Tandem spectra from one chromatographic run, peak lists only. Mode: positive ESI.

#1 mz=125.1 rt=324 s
83.1 (100.0%)
125.1 (59.4%)
82.1 (41.5%)
120.0 (33.0%)
85.1 (31.1%)
108.1 (25.5%)
125.1 (23.6%)
84.0 (19.8%)
117.0 (11.3%)

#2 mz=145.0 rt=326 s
122.0 (100.0%)
85.0 (15.9%)
132.0 (14.5%)
129.0 (6.8%)
90.9 (6.6%)
84.0 (6.2%)
99.0 (6.0%)
94.9 (4.4%)
123.0 (3.6%)

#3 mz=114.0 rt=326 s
91.0 (100.0%)
109.0 (49.4%)
108.0 (12.5%)
79.1 (8.0%)
99.0 (7.3%)
108.0 (6.4%)
90.0 (5.9%)
100.9 (5.9%)
91.0 (5.7%)
114.0 (4.1%)

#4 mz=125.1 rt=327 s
83.1 (100.0%)
125.1 (25.5%)
84.0 (10.0%)
107.1 (9.4%)
100.9 (7.6%)
103.0 (7.6%)
101.9 (5.2%)

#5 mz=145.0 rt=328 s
122.0 (100.0%)
105.9 (12.3%)
123.3 (12.0%)
76.9 (11.7%)
98.9 (11.7%)
81.0 (9.9%)
99.0 (8.6%)
87.0 (8.3%)
120.9 (8.0%)
123.0 (7.4%)

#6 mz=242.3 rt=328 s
242.3 (100.0%)
171.1 (12.9%)
129.0 (12.6%)
132.1 (12.6%)
128.0 (12.3%)
176.1 (12.0%)
107.0 (11.7%)
113.0 (10.4%)
157.0 (10.4%)
165.0 (10.1%)

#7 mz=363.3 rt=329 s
171.0 (100.0%)
155.0 (74.1%)
137.0 (25.9%)
255.2 (25.5%)
121.0 (22.8%)
173.0 (21.7%)
120.1 (18.2%)
361.4 (16.7%)
348.6 (15.2%)
139.0 (14.8%)

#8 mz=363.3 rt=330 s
171.0 (100.0%)
155.0 (38.3%)
157.0 (31.4%)
137.0 (21.5%)
153.0 (18.0%)
361.3 (12.3%)
157.0 (11.1%)
121.0 (10.9%)
338.9 (9.9%)
200.1 (9.2%)

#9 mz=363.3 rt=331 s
155.0 (100.0%)
171.0 (55.7%)
121.0 (24.2%)
157.0 (22.8%)
301.1 (15.6%)
173.0 (13.8%)
121.1 (12.8%)
172.0 (12.5%)
218.2 (12.5%)
175.1 (12.1%)

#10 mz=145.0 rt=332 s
122.0 (100.0%)
122.0 (12.9%)
123.0 (11.4%)
80.9 (7.4%)
97.0 (6.5%)
121.0 (6.1%)
133.0 (6.1%)
132.0 (4.8%)
99.0 (3.0%)
124.0 (2.4%)

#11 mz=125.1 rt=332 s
83.1 (100.0%)
125.1 (29.6%)
84.1 (14.2%)
125.1 (13.4%)
108.0 (9.6%)
93.0 (9.1%)
97.0 (7.8%)
100.9 (7.3%)
120.0 (4.6%)

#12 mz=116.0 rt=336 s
92.9 (100.0%)
74.9 (30.4%)
102.9 (27.2%)
111.0 (13.7%)
94.0 (12.2%)
109.0 (11.9%)
91.0 (10.7%)
76.9 (7.5%)

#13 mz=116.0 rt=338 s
93.0 (100.0%)
74.9 (28.6%)
111.0 (26.1%)
92.0 (14.5%)
101.0 (12.7%)
100.9 (11.2%)
85.6 (5.4%)

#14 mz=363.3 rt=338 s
171.0 (100.0%)
157.0 (26.3%)
155.0 (23.6%)
172.0 (17.7%)
121.0 (14.6%)
137.0 (13.7%)
153.0 (12.8%)
218.1 (11.7%)
82.1 (10.2%)
119.0 (9.5%)

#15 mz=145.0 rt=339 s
122.0 (100.0%)
132.0 (34.4%)
119.0 (11.6%)
76.9 (7.2%)
88.1 (7.0%)
123.0 (6.7%)
118.0 (6.5%)
94.9 (6.0%)
98.9 (6.0%)
104.0 (5.8%)

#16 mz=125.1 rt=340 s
125.1 (100.0%)
125.1 (81.6%)
107.1 (67.1%)
83.1 (48.7%)
84.0 (46.1%)
92.9 (44.7%)
112.1 (43.4%)
111.0 (40.8%)
80.0 (38.2%)
108.1 (36.8%)

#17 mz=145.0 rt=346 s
122.0 (100.0%)
99.0 (14.2%)
85.0 (12.2%)
132.0 (10.0%)
122.0 (8.6%)
123.0 (8.2%)
112.1 (6.4%)
145.0 (6.2%)
86.1 (4.0%)
80.9 (3.0%)

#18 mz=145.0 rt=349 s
122.0 (100.0%)
132.0 (12.0%)
85.0 (11.6%)
104.1 (9.1%)
99.0 (5.5%)
117.0 (4.7%)
103.0 (4.4%)
96.0 (3.9%)
124.0 (3.8%)
87.5 (2.8%)

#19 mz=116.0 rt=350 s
92.9 (100.0%)
74.9 (57.4%)
102.9 (43.2%)
111.0 (10.8%)
104.0 (9.1%)
94.0 (7.8%)

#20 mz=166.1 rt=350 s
124.1 (100.0%)
166.1 (21.5%)
83.1 (19.1%)
125.1 (16.6%)
84.1 (11.7%)
149.1 (9.8%)
104.1 (9.2%)
133.1 (7.4%)
107.1 (6.2%)
125.1 (4.6%)

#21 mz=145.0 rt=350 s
122.0 (100.0%)
132.0 (11.8%)
99.0 (10.1%)
123.0 (7.6%)
124.0 (5.1%)
85.0 (4.8%)
97.0 (4.8%)
117.0 (4.6%)
122.0 (4.1%)
133.0 (3.6%)

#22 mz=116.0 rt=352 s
93.0 (100.0%)
74.9 (58.9%)
111.0 (30.8%)
94.0 (25.7%)
91.0 (9.4%)
113.0 (9.4%)
116.0 (9.4%)
100.9 (3.6%)

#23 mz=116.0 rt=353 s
93.0 (100.0%)
74.9 (49.3%)
111.0 (39.1%)
94.0 (9.7%)
102.9 (7.7%)
94.9 (6.3%)
76.9 (6.0%)
95.3 (3.6%)
94.4 (3.1%)

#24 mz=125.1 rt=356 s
125.1 (100.0%)
84.0 (96.6%)
83.1 (81.4%)
107.1 (37.3%)
102.0 (31.9%)
86.2 (23.5%)
117.0 (23.5%)
120.0 (19.6%)
97.1 (18.6%)
92.9 (18.1%)

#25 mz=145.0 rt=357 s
122.0 (100.0%)
132.0 (19.1%)
124.0 (12.3%)
119.0 (11.3%)
121.7 (9.1%)
85.0 (8.6%)
96.0 (8.3%)
99.0 (6.8%)
109.0 (6.6%)
97.0 (6.0%)

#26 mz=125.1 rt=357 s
83.1 (100.0%)
125.1 (36.8%)
107.1 (25.7%)
117.0 (20.6%)
84.0 (20.4%)
84.1 (13.0%)
95.1 (11.4%)
120.0 (10.8%)
82.9 (10.3%)
94.0 (9.3%)

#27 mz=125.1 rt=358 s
83.1 (100.0%)
125.1 (88.4%)
107.1 (78.6%)
84.1 (39.9%)
84.0 (34.7%)
117.0 (28.9%)
110.9 (24.3%)
114.4 (22.5%)
102.0 (20.2%)
81.0 (19.1%)

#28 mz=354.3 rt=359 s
79.0 (100.0%)
148.1 (44.6%)
117.1 (30.6%)
243.6 (21.2%)
240.9 (20.7%)
153.0 (19.4%)
176.0 (19.4%)
331.3 (17.6%)
81.1 (16.2%)
85.0 (15.8%)

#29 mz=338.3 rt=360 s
338.3 (100.0%)
83.1 (42.4%)
79.1 (31.8%)
81.1 (18.7%)
100.1 (17.8%)
97.1 (17.3%)
121.1 (17.0%)
128.1 (16.6%)
107.1 (16.5%)
303.3 (14.0%)

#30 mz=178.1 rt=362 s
91.1 (100.0%)
119.0 (24.4%)
161.1 (15.4%)
119.0 (13.5%)
178.1 (13.5%)
139.1 (13.2%)
153.9 (12.4%)
93.1 (11.3%)
94.9 (11.3%)
92.1 (10.5%)

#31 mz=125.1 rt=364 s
83.1 (100.0%)
125.1 (75.3%)
107.1 (56.9%)
117.0 (35.1%)
84.0 (29.9%)
82.1 (21.8%)
84.1 (21.3%)
110.9 (19.5%)
119.0 (15.5%)
116.0 (13.8%)

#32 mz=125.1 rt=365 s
83.1 (100.0%)
125.1 (88.0%)
84.1 (73.4%)
107.1 (58.2%)
109.1 (21.5%)
120.0 (18.4%)
74.9 (15.2%)
84.7 (13.3%)

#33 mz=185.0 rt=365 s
117.0 (100.0%)
124.0 (22.6%)
103.0 (22.1%)
85.0 (18.1%)
87.0 (16.8%)
185.1 (16.8%)
133.0 (15.5%)
185.1 (15.5%)
119.0 (14.6%)
94.0 (12.8%)

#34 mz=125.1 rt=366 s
83.1 (100.0%)
125.1 (53.5%)
84.0 (30.9%)
107.1 (19.7%)
106.1 (11.6%)
84.1 (10.6%)
120.0 (10.3%)
118.9 (8.8%)
125.0 (7.5%)
102.0 (5.6%)

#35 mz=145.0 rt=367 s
122.0 (100.0%)
132.0 (19.2%)
99.0 (13.7%)
85.0 (8.5%)
145.1 (4.1%)
104.0 (3.6%)
145.0 (3.4%)
97.0 (3.1%)
122.1 (2.3%)

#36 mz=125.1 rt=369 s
83.1 (100.0%)
125.1 (65.2%)
84.0 (63.9%)
125.1 (44.9%)
107.1 (33.1%)
121.0 (23.8%)
82.1 (16.7%)
94.0 (14.1%)
74.9 (11.9%)
117.0 (10.1%)

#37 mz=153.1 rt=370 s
153.1 (100.0%)
111.1 (14.2%)
124.1 (14.2%)
96.1 (11.6%)
92.9 (7.5%)
123.1 (6.5%)
83.1 (5.7%)
110.1 (5.3%)
112.9 (3.3%)
94.0 (2.4%)

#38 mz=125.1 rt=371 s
83.1 (100.0%)
125.1 (43.9%)
84.0 (25.7%)
107.1 (15.6%)
117.0 (13.2%)
84.1 (9.1%)
103.0 (8.8%)
116.0 (8.3%)
85.1 (8.0%)
108.1 (7.5%)

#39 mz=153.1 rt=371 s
153.1 (100.0%)
137.1 (20.6%)
125.1 (7.4%)
136.1 (7.2%)
124.1 (6.9%)
110.9 (6.5%)
153.1 (6.5%)
111.1 (6.3%)
130.9 (6.1%)
153.2 (2.8%)

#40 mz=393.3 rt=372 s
393.3 (100.0%)
281.2 (13.9%)
393.2 (7.0%)
149.0 (4.1%)
207.0 (4.1%)
309.8 (4.0%)
300.2 (3.7%)
339.1 (3.7%)
121.0 (3.6%)
218.0 (3.2%)

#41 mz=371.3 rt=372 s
83.1 (100.0%)
101.1 (89.2%)
111.0 (25.0%)
102.1 (19.8%)
147.1 (16.4%)
129.1 (16.1%)
159.1 (12.3%)
330.1 (12.0%)
268.0 (11.7%)
109.1 (11.1%)

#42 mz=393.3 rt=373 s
393.3 (100.0%)
149.0 (41.3%)
79.0 (23.8%)
145.0 (19.4%)
136.0 (18.4%)
393.2 (17.0%)
265.9 (15.5%)
95.1 (14.6%)
132.0 (14.1%)
151.0 (12.1%)

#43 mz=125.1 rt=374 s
83.1 (100.0%)
117.0 (41.5%)
125.1 (30.0%)
92.9 (17.0%)
125.1 (11.1%)
80.1 (7.9%)
84.1 (7.9%)
84.1 (7.6%)
110.1 (6.9%)
116.0 (6.4%)

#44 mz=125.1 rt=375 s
125.1 (100.0%)
83.1 (85.1%)
84.0 (39.5%)
107.1 (27.7%)
117.0 (25.6%)
84.1 (16.4%)

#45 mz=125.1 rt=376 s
125.1 (100.0%)
125.1 (67.3%)
84.0 (49.8%)
83.1 (42.2%)
107.1 (28.4%)
117.0 (17.1%)
80.0 (15.6%)
84.1 (15.2%)
97.1 (14.2%)
77.0 (8.5%)

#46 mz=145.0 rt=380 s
122.0 (100.0%)
99.0 (10.8%)
132.0 (10.4%)
145.0 (4.0%)
104.0 (3.7%)
124.0 (3.4%)
103.9 (3.3%)
121.9 (3.3%)
80.9 (3.2%)
121.0 (2.9%)

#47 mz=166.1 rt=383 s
124.1 (100.0%)
166.1 (28.1%)
125.1 (26.9%)
83.1 (14.2%)
96.1 (5.4%)
107.1 (5.4%)
120.1 (4.7%)
85.1 (4.6%)
108.1 (4.6%)
107.1 (4.4%)

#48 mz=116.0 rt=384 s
93.0 (100.0%)
74.9 (43.8%)
111.0 (13.8%)
76.0 (9.2%)
94.0 (8.3%)
109.0 (7.4%)
96.9 (5.9%)
109.1 (5.3%)
76.9 (4.6%)

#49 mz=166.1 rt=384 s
124.1 (100.0%)
83.1 (48.8%)
107.1 (24.2%)
125.1 (14.2%)
148.1 (12.3%)
166.1 (10.0%)
122.1 (7.6%)
129.5 (2.8%)

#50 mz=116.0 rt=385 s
93.0 (100.0%)
74.9 (95.2%)
111.0 (36.8%)
116.0 (14.0%)
94.9 (9.1%)
82.1 (8.1%)
94.0 (5.3%)

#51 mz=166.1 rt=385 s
124.1 (100.0%)
83.1 (15.8%)
149.1 (12.7%)
109.0 (9.0%)
166.1 (8.6%)
84.0 (7.3%)
123.2 (7.2%)
148.1 (7.0%)
138.1 (6.8%)
166.1 (6.8%)

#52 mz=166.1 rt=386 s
124.1 (100.0%)
108.1 (19.9%)
123.1 (18.8%)
107.1 (17.9%)
125.1 (16.5%)
83.1 (16.2%)
166.1 (16.0%)
84.0 (14.2%)
120.0 (12.2%)
138.1 (11.7%)

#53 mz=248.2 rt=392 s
124.1 (100.0%)
148.1 (23.8%)
190.1 (15.1%)
80.1 (12.5%)
121.1 (6.8%)
108.1 (6.6%)
136.0 (5.4%)
107.1 (4.8%)
145.1 (4.8%)
150.1 (4.1%)

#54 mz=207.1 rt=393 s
83.1 (100.0%)
148.1 (23.6%)
124.1 (13.6%)
81.0 (10.2%)
80.1 (9.8%)
84.0 (9.3%)
166.1 (9.3%)
107.0 (8.8%)
126.1 (8.1%)
165.1 (7.9%)

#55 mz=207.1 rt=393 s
83.1 (100.0%)
148.1 (91.7%)
124.1 (32.3%)
166.1 (23.4%)
107.1 (19.2%)
120.1 (17.5%)
165.1 (15.1%)
92.9 (13.7%)
77.0 (11.7%)
128.1 (11.7%)

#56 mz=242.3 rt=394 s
242.3 (100.0%)
129.1 (61.1%)
156.1 (24.1%)
113.0 (23.6%)
79.0 (19.9%)
112.0 (19.9%)
118.6 (19.9%)
242.2 (18.5%)
147.0 (18.1%)
104.1 (16.7%)

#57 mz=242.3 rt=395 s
242.3 (100.0%)
133.0 (11.3%)
113.0 (10.2%)
129.0 (8.9%)
234.2 (8.9%)
207.1 (7.6%)
129.0 (7.5%)
131.0 (7.1%)
85.1 (6.7%)
134.1 (6.7%)

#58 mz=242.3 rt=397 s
242.3 (100.0%)
129.1 (27.4%)
117.0 (11.1%)
113.0 (9.7%)
226.2 (9.7%)
100.0 (9.5%)
141.0 (7.6%)
214.2 (7.6%)
116.0 (7.4%)
145.0 (7.4%)

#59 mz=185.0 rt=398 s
117.0 (100.0%)
118.0 (42.5%)
120.9 (17.1%)
103.0 (15.7%)
113.0 (14.3%)
119.0 (13.2%)
143.2 (12.1%)
95.0 (11.8%)
144.0 (11.8%)
114.9 (10.4%)

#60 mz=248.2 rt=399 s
124.1 (100.0%)
83.1 (18.5%)
148.1 (13.9%)
107.1 (10.0%)
165.1 (8.8%)
166.1 (6.2%)
79.0 (5.3%)
122.1 (4.9%)
245.0 (4.9%)
248.2 (4.8%)

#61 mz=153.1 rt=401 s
153.1 (100.0%)
125.1 (14.6%)
96.1 (12.2%)
109.1 (8.3%)
110.1 (7.0%)
124.1 (5.0%)
98.4 (3.5%)
112.1 (3.3%)
76.0 (3.0%)
93.1 (3.0%)

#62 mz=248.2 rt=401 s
124.1 (100.0%)
83.1 (14.0%)
107.1 (13.2%)
148.1 (13.2%)
131.0 (6.4%)
103.1 (6.0%)
146.1 (5.4%)
165.1 (4.1%)
80.9 (3.9%)
89.9 (3.9%)

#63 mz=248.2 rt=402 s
124.1 (100.0%)
148.1 (64.6%)
83.1 (45.3%)
107.1 (21.8%)
165.1 (15.7%)
147.0 (10.9%)
150.1 (10.0%)
97.0 (9.1%)
149.1 (9.1%)
232.2 (7.9%)

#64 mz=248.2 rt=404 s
124.1 (100.0%)
83.1 (24.3%)
189.1 (11.3%)
187.1 (9.0%)
190.1 (9.0%)
191.1 (8.7%)
84.1 (8.5%)
124.1 (8.5%)
165.1 (8.3%)
189.1 (7.8%)

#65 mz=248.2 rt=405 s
124.1 (100.0%)
148.1 (24.0%)
107.1 (13.1%)
125.1 (9.9%)
164.1 (6.9%)
106.1 (5.9%)
188.1 (5.5%)
125.1 (5.4%)
163.1 (5.2%)
178.1 (5.2%)

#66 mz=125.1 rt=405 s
83.1 (100.0%)
125.1 (60.4%)
84.1 (32.3%)
84.0 (22.9%)
107.1 (13.1%)
97.1 (5.7%)
109.1 (4.6%)
103.9 (3.7%)
117.0 (3.7%)
110.9 (3.3%)

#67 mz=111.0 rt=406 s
97.0 (100.0%)
106.0 (82.1%)
88.0 (17.8%)
107.0 (14.3%)
79.0 (6.5%)
96.0 (5.6%)
106.5 (5.6%)
97.5 (4.4%)
78.0 (3.7%)
109.0 (3.7%)

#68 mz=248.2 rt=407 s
124.1 (100.0%)
107.1 (14.0%)
83.1 (12.4%)
148.1 (12.4%)
165.1 (8.0%)
206.1 (5.4%)
189.1 (4.5%)
181.1 (4.4%)
149.1 (3.5%)
201.1 (2.9%)

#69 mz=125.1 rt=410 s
83.1 (100.0%)
125.1 (52.5%)
84.1 (20.7%)
107.1 (17.4%)
82.1 (8.8%)
84.0 (7.6%)
116.0 (6.5%)
97.1 (6.2%)
97.1 (4.4%)
117.0 (3.7%)

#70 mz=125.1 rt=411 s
83.1 (100.0%)
125.1 (57.7%)
107.1 (38.6%)
84.0 (24.2%)
117.0 (7.3%)
100.0 (6.4%)
82.1 (5.9%)
109.0 (5.9%)
94.0 (4.5%)
82.1 (4.3%)

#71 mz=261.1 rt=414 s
261.1 (100.0%)
210.9 (21.2%)
134.1 (18.9%)
218.1 (18.5%)
162.1 (15.1%)
256.9 (13.5%)
132.1 (12.0%)
256.9 (11.6%)
159.9 (10.8%)
117.0 (9.3%)

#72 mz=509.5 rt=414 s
254.2 (100.0%)
282.3 (85.3%)
283.3 (22.0%)
255.3 (14.7%)
281.3 (14.2%)
81.1 (9.8%)
406.9 (8.1%)
95.1 (7.4%)
466.1 (7.3%)
509.5 (7.1%)

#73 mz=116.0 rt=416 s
92.9 (100.0%)
74.9 (69.9%)
111.0 (22.3%)
75.9 (11.8%)
81.1 (8.1%)
111.3 (2.8%)

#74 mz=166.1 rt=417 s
124.1 (100.0%)
83.1 (33.1%)
166.1 (16.7%)
125.1 (10.0%)
123.1 (9.1%)
84.0 (7.3%)
107.1 (6.8%)
125.1 (5.4%)
121.1 (4.7%)
124.1 (4.5%)

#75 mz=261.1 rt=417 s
261.1 (100.0%)
162.1 (19.8%)
178.1 (14.6%)
124.1 (14.2%)
224.1 (14.2%)
242.2 (13.8%)
261.2 (13.8%)
108.1 (13.0%)
102.9 (12.1%)
227.1 (11.7%)

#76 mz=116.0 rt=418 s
93.0 (100.0%)
74.9 (74.8%)
111.0 (20.0%)
92.0 (10.7%)
102.9 (9.3%)
94.0 (7.0%)
99.0 (6.2%)
75.1 (5.5%)
94.4 (5.2%)

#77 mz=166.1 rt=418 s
124.1 (100.0%)
148.1 (16.5%)
83.1 (14.2%)
123.1 (9.1%)
84.0 (8.9%)
107.1 (8.1%)
149.1 (7.5%)
109.0 (7.2%)
100.1 (5.8%)
125.1 (5.8%)

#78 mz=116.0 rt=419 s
92.9 (100.0%)
74.9 (63.5%)
111.0 (43.5%)
101.0 (26.5%)
99.0 (23.5%)
92.0 (18.0%)
93.7 (10.5%)
93.1 (10.0%)
111.1 (10.0%)

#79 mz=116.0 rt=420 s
93.0 (100.0%)
74.9 (32.5%)
102.9 (16.9%)
111.0 (14.9%)
94.0 (9.4%)
94.9 (6.5%)
83.3 (3.9%)

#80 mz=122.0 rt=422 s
122.0 (100.0%)
80.1 (22.4%)
81.0 (16.6%)
98.0 (13.7%)
93.0 (11.6%)
83.1 (11.1%)
99.0 (10.8%)
89.0 (9.7%)
76.0 (9.5%)
80.9 (9.2%)

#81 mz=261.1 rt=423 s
261.1 (100.0%)
119.0 (15.1%)
120.0 (14.8%)
157.1 (14.8%)
121.1 (13.7%)
167.1 (13.7%)
229.9 (12.0%)
104.1 (10.7%)
176.1 (10.0%)
169.0 (9.3%)

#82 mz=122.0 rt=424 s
122.0 (100.0%)
83.1 (22.4%)
82.1 (18.3%)
122.1 (16.9%)
99.0 (14.9%)
90.9 (13.5%)
98.0 (12.5%)
80.9 (10.8%)
108.9 (9.6%)
107.1 (8.9%)

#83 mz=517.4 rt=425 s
197.0 (100.0%)
213.0 (78.9%)
233.0 (77.1%)
247.0 (73.5%)
229.0 (70.5%)
199.0 (41.2%)
515.4 (35.6%)
217.0 (29.0%)
181.0 (27.2%)
165.0 (24.9%)

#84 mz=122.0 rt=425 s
122.0 (100.0%)
122.1 (19.4%)
80.9 (17.4%)
99.0 (11.4%)
122.1 (10.9%)
118.0 (9.2%)
93.0 (7.5%)
106.0 (7.5%)
79.1 (7.0%)
80.1 (7.0%)

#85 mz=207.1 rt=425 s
148.1 (100.0%)
83.1 (64.2%)
165.1 (48.5%)
207.1 (31.1%)
150.1 (24.7%)
166.1 (23.7%)
207.2 (20.1%)
124.1 (19.7%)
120.1 (16.1%)
188.1 (15.1%)

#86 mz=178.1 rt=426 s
91.1 (100.0%)
119.1 (28.9%)
131.1 (18.8%)
149.1 (16.4%)
178.1 (15.6%)
108.9 (14.8%)
148.9 (14.5%)
178.2 (14.1%)
105.0 (13.3%)
94.9 (12.5%)

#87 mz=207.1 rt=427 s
83.1 (100.0%)
165.1 (63.7%)
148.1 (52.3%)
124.1 (50.7%)
150.1 (35.3%)
149.1 (23.3%)
82.1 (20.0%)
120.1 (18.3%)
125.1 (17.3%)
108.1 (15.3%)

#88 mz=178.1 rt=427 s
91.1 (100.0%)
119.1 (43.1%)
178.1 (38.7%)
112.9 (36.7%)
120.1 (20.6%)
162.1 (16.9%)
148.1 (16.5%)
109.1 (15.7%)
161.1 (15.7%)
178.1 (14.1%)

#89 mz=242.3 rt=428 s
242.3 (100.0%)
129.1 (16.9%)
113.0 (16.3%)
242.1 (7.2%)
84.0 (5.9%)
111.0 (5.9%)
100.1 (5.5%)
107.1 (5.5%)
120.1 (5.3%)
181.1 (5.3%)

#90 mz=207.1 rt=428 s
148.1 (100.0%)
83.1 (68.2%)
165.1 (68.2%)
124.1 (61.1%)
207.1 (45.7%)
166.1 (41.8%)
107.1 (22.5%)
106.1 (18.6%)
84.0 (16.8%)
110.1 (16.8%)

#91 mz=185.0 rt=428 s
117.0 (100.0%)
118.0 (37.5%)
149.0 (21.5%)
135.0 (20.3%)
113.0 (14.8%)
124.5 (13.9%)
163.0 (13.1%)
125.4 (12.7%)
127.0 (12.7%)
125.0 (11.4%)

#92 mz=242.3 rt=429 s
242.3 (100.0%)
129.1 (35.8%)
143.1 (7.2%)
133.0 (7.1%)
96.0 (6.6%)
130.0 (5.3%)
119.0 (4.6%)
113.0 (4.5%)
74.9 (4.2%)
77.0 (4.2%)

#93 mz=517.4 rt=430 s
213.0 (100.0%)
197.0 (84.5%)
515.3 (42.0%)
229.0 (38.0%)
199.0 (37.7%)
215.0 (37.7%)
247.0 (33.3%)
195.0 (31.8%)
197.0 (17.6%)
248.0 (17.1%)

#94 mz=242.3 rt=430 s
242.3 (100.0%)
129.1 (27.3%)
113.0 (14.9%)
145.0 (14.3%)
223.2 (7.1%)
111.0 (6.2%)
215.1 (6.1%)
199.1 (5.8%)
84.1 (5.7%)
145.1 (4.9%)

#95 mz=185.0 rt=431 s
117.0 (100.0%)
118.0 (52.7%)
156.1 (19.8%)
145.1 (18.5%)
94.0 (16.2%)
95.0 (16.2%)
103.0 (15.8%)
119.0 (13.5%)
135.0 (13.5%)
128.0 (11.7%)

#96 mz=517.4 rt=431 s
197.0 (100.0%)
213.0 (94.9%)
247.0 (93.3%)
229.0 (71.7%)
215.0 (69.3%)
515.4 (57.7%)
231.0 (55.8%)
233.0 (53.1%)
195.0 (46.6%)
199.0 (43.4%)

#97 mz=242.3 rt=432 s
242.3 (100.0%)
129.0 (22.7%)
111.0 (11.4%)
113.0 (8.6%)
88.8 (7.6%)
225.2 (6.3%)
78.0 (6.1%)
172.1 (5.9%)
79.0 (5.1%)
112.0 (5.0%)

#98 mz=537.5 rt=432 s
282.3 (100.0%)
283.3 (14.6%)
281.3 (11.2%)
299.3 (9.2%)
537.5 (8.9%)

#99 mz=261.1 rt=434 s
261.1 (100.0%)
134.1 (14.3%)
178.1 (14.0%)
193.1 (11.6%)
147.1 (10.8%)
80.1 (10.0%)
124.1 (9.4%)
74.9 (9.2%)
120.1 (9.2%)
171.1 (9.2%)

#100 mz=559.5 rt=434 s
559.5 (100.0%)
559.4 (7.4%)
215.0 (2.3%)
559.5 (2.1%)
545.4 (2.0%)
559.3 (1.8%)
199.8 (1.7%)
197.0 (1.6%)
247.0 (1.4%)
469.3 (1.3%)

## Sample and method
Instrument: maXis
Sample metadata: run type: blank
Dataset: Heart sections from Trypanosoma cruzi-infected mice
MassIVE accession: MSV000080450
